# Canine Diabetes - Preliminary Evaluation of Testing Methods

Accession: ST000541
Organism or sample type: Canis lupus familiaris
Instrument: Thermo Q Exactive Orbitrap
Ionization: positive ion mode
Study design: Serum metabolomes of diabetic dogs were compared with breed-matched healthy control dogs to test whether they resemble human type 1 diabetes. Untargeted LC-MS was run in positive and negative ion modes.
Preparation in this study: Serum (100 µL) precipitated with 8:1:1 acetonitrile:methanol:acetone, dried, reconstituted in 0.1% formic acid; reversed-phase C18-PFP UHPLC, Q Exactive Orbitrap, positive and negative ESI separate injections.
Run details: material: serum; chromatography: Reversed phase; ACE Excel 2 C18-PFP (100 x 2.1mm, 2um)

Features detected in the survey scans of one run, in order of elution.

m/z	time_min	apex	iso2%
221.0916	3.80	2.9e5	-
161.9689	3.95	1.8e5	-
235.1184	3.98	2.1e5	-
176.0737	4.01	3.4e5	-
101.0597	4.03	5.3e5	-
141.0520	4.04	5.6e5	-
126.0661	4.13	2.4e5	-
264.9683	4.16	2.4e5	-
172.0965	4.17	3.6e5	-
262.0374	4.17	2.2e5	-
121.0719	4.19	2.0e5	-
173.0781	4.22	1.1e6	-
151.0963	4.22	4.6e5	-
156.0845	4.24	2.5e5	-
203.1386	4.37	1.9e5	-
99.0033	4.44	3.7e5	-
142.0974	4.59	4.5e5	-
136.9530	4.65	1.1e6	-
115.0390	4.65	3.9e5	-
173.0431	4.66	2.5e5	-
151.0612	4.66	2.5e5	-
166.9861	4.71	2.9e5	-
226.1045	4.71	2.5e5	-
125.0025	4.81	2.7e5	-
126.9980	4.82	4.4e5	-
116.9661	4.85	5.7e5	-
120.9807	4.86	1.4e6	1
98.9842	4.90	3.4e5	-
130.9652	4.93	9.7e5	-
105.0033	4.93	3.1e5	-
152.9972	4.95	2.4e5	-
164.9479	4.95	2.2e5	-
145.1333	4.95	1.8e5	-
140.0816	5.02	4.5e5	-
185.0917	5.13	2.6e5	-
83.0216	5.35	4.6e5	-
148.9756	5.36	1.4e6	-
244.1287	5.47	3.3e5	-
128.0191	5.57	4.9e5	-
152.0704	5.61	4.2e5	-
